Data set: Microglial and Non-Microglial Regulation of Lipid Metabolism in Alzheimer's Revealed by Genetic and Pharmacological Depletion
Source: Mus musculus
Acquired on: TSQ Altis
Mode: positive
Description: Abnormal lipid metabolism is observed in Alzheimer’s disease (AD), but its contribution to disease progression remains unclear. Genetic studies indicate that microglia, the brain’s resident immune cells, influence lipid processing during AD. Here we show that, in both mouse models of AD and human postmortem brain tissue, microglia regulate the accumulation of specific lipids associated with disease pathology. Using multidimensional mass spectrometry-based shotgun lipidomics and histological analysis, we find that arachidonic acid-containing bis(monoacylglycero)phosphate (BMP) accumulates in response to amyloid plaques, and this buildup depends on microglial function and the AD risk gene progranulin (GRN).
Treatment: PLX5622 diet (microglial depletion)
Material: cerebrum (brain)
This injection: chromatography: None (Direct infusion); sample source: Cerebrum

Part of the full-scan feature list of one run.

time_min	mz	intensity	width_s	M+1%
1.18	912.6	3.1e5	46	-
1.18	984.5	2.9e5	17	-
1.18	889.1	2.3e5	15	-
1.18	938.0	2.2e5	19	-
1.18	937.1	2.1e5	29	-
1.18	948.9	1.9e5	9	-
1.18	635.7	1.9e5	25	-
1.19	615.0	2.5e5	7	61
1.19	719.0	2.3e5	8	-
1.19	656.4	2.1e5	29	-
1.19	931.2	2.0e5	15	-
1.19	987.5	1.9e5	14	-
1.19	703.0	1.7e5	10	-
1.19	640.4	1.4e5	37	-
1.20	720.5	3.0e5	55	-
1.20	944.5	2.1e5	30	-
1.20	957.2	1.9e5	44	-
1.20	637.0	1.8e5	18	-
1.20	614.3	1.8e5	9	-
1.20	952.3	1.7e5	9	-
1.20	637.8	1.4e5	5	-
1.20	617.8	1.1e5	11	-
1.22	978.6	2.5e5	22	-
1.22	960.7	2.3e5	36	-
1.22	921.5	1.9e5	14	-
1.22	925.1	1.8e5	10	-
1.22	885.8	1.7e5	5	-
1.22	999.0	1.6e5	13	-
1.22	902.9	1.4e5	5	-
1.23	980.3	2.2e5	35	-
1.23	934.0	1.9e5	10	-
1.24	687.7	3.6e5	9	-
1.24	976.3	2.3e5	30	-
1.24	891.5	2.2e5	46	-
1.24	908.0	2.1e5	25	-
1.24	948.4	2.1e5	22	-
1.24	997.3	2.0e5	14	-
1.24	918.9	2.0e5	24	-
1.24	975.3	1.8e5	8	-
1.24	995.1	1.8e5	12	-
1.26	936.3	2.8e5	25	-
1.26	889.6	2.8e5	10	-
1.26	882.4	2.1e5	10	-
1.26	903.4	2.1e5	15	-
1.26	605.6	2.1e5	11	-
1.26	947.1	2.0e5	14	-
1.26	905.3	1.4e5	8	-
1.27	827.1	3.1e5	14	-
1.27	883.2	2.1e5	3	-
1.27	617.1	2.0e5	9	-
1.27	618.7	2.0e5	12	-
1.27	911.2	2.0e5	3	-
1.27	645.1	1.9e5	7	-
1.27	613.1	1.5e5	7	-
1.28	659.1	2.2e5	17	-
1.28	616.2	1.5e5	10	-
1.30	690.6	2.7e5	18	-
1.30	982.6	2.2e5	18	-
1.30	974.9	2.1e5	30	-
1.30	619.6	2.0e5	26	-
1.30	989.0	1.6e5	6	-
1.30	991.5	1.5e5	10	-
1.30	643.8	1.2e5	9	-
1.31	966.6	2.2e5	37	-
1.31	661.3	1.9e5	7	-
1.31	666.2	1.1e5	6	-
1.32	721.1	2.8e5	15	-
1.32	601.6	2.7e5	6	-
1.32	728.2	2.6e5	7	-
1.32	912.5	2.6e5	18	-
1.32	691.8	2.1e5	9	-
1.32	951.5	1.9e5	21	-
1.32	978.1	1.8e5	10	-
1.32	984.1	1.6e5	7	-
1.34	828.9	3.1e5	7	-
1.34	920.3	2.4e5	26	90
1.34	875.2	1.9e5	22	-
1.34	650.8	1.7e5	8	-
1.34	610.7	1.3e5	10	-
1.35	913.4	2.6e5	6	92
1.35	969.4	2.3e5	40	-
1.35	887.0	2.2e5	10	-
1.35	648.4	1.9e5	28	-
1.35	950.1	1.9e5	11	-
1.35	967.4	1.7e5	9	-
1.35	656.9	1.3e5	6	-
1.36	985.0	2.6e5	13	-
1.36	973.8	2.4e5	18	-
1.36	862.1	2.2e5	6	-
1.36	993.6	2.1e5	25	-
1.36	671.2	1.6e5	20	-
1.36	665.3	1.4e5	19	-
1.36	664.3	1.3e5	25	-
1.36	626.2	1.2e5	7	-
1.38	942.6	2.7e5	44	-
1.38	885.4	2.5e5	27	-
1.38	996.8	2.0e5	10	-
1.38	906.5	1.9e5	14	-
1.38	867.1	1.8e5	6	-
1.38	640.8	1.4e5	8	-
1.39	879.2	2.3e5	6	-
1.39	868.2	2.1e5	11	-
1.39	703.2	1.9e5	7	-
1.39	996.5	1.8e5	17	-
1.40	890.3	2.3e5	22	-
1.40	939.9	2.2e5	42	-
1.40	894.2	1.9e5	21	-
1.40	618.4	1.5e5	19	-
1.42	977.4	2.1e5	35	-
1.42	941.5	1.9e5	14	-
1.42	638.1	1.3e5	10	-
1.43	936.6	2.3e5	18	-
1.43	975.8	1.8e5	20	-
1.43	930.2	1.2e5	3	-
1.44	712.0	3.3e5	9	-
1.44	881.7	2.9e5	16	-
1.44	972.0	2.3e5	50	-
1.44	883.4	2.2e5	12	-
1.44	985.7	2.2e5	33	-
1.44	968.3	2.1e5	11	-
1.44	974.4	2.0e5	14	-
1.44	955.4	1.9e5	38	-
1.44	625.7	1.8e5	26	-
1.44	904.1	1.8e5	13	-
1.44	932.9	1.8e5	23	-
1.44	685.7	1.6e5	6	-
1.44	940.9	1.5e5	10	-
1.44	615.8	1.4e5	7	-
1.44	617.7	1.4e5	16	-
1.46	927.7	2.5e5	55	84
1.46	687.1	2.2e5	6	-
1.46	641.6	2.2e5	10	-
1.46	968.8	2.0e5	10	-
1.46	924.1	1.9e5	19	-
1.46	906.7	1.9e5	6	-
1.46	996.0	1.8e5	19	-
1.46	636.5	1.6e5	10	-
1.47	865.6	3.0e5	55	-
1.47	688.6	2.9e5	5	-
1.47	934.5	2.5e5	30	-
1.47	948.0	2.0e5	14	-
1.47	993.5	2.0e5	15	-
1.47	638.3	1.5e5	15	-
1.48	627.4	2.3e5	16	-
1.48	705.8	1.7e5	4	-
1.48	613.9	1.4e5	17	-
1.48	640.8	1.3e5	3	-
1.50	750.6	7.9e5	16	-
1.50	825.0	3.6e5	10	-
1.50	929.7	2.4e5	25	-
1.50	859.1	2.4e5	23	-
1.50	949.7	2.3e5	24	-
1.50	932.5	2.3e5	15	-
1.50	989.3	2.2e5	11	-
1.50	969.4	2.1e5	7	-
1.50	992.0	1.9e5	21	-
1.50	622.6	1.8e5	10	-
1.50	661.1	1.6e5	10	-
1.51	601.0	3.1e5	6	-
1.51	876.1	2.9e5	12	-
1.51	897.3	2.8e5	15	-
1.51	924.6	2.6e5	18	-
1.51	946.3	2.6e5	10	-
1.51	917.6	2.3e5	37	-
1.51	922.0	2.3e5	42	-
1.51	990.1	2.2e5	10	-
1.51	902.1	2.0e5	9	-
1.51	952.6	2.0e5	11	-
1.51	609.6	1.9e5	16	-
1.51	646.2	1.8e5	10	-
1.51	995.1	1.8e5	12	-
1.51	639.8	1.7e5	21	-
1.51	616.3	1.5e5	9	-
1.51	606.1	1.5e5	13	-
1.52	728.6	2.7e5	24	-
1.52	970.3	2.4e5	27	93
1.52	625.3	2.3e5	35	-
1.52	911.6	2.3e5	25	-
1.52	713.3	2.3e5	11	-
1.52	988.2	2.1e5	19	-
1.52	658.5	2.0e5	61	-
1.52	964.7	2.0e5	22	-
1.52	871.8	1.9e5	5	-
1.52	657.3	1.9e5	13	-
1.52	686.1	1.6e5	11	-
1.54	824.2	4.5e5	6	-
1.54	960.4	2.2e5	13	-
1.54	951.0	2.2e5	3	-
1.54	907.2	2.2e5	15	-
1.54	867.1	2.0e5	9	-
1.54	919.6	1.9e5	17	-
1.54	668.3	1.6e5	8	-
1.54	606.8	1.2e5	10	-
1.55	864.8	2.9e5	14	-
1.55	916.7	2.5e5	89	-
1.55	934.9	2.0e5	36	-
1.55	640.4	1.6e5	6	-
1.55	666.1	1.5e5	20	-
1.55	656.9	1.3e5	3	-
1.56	900.2	2.7e5	10	-
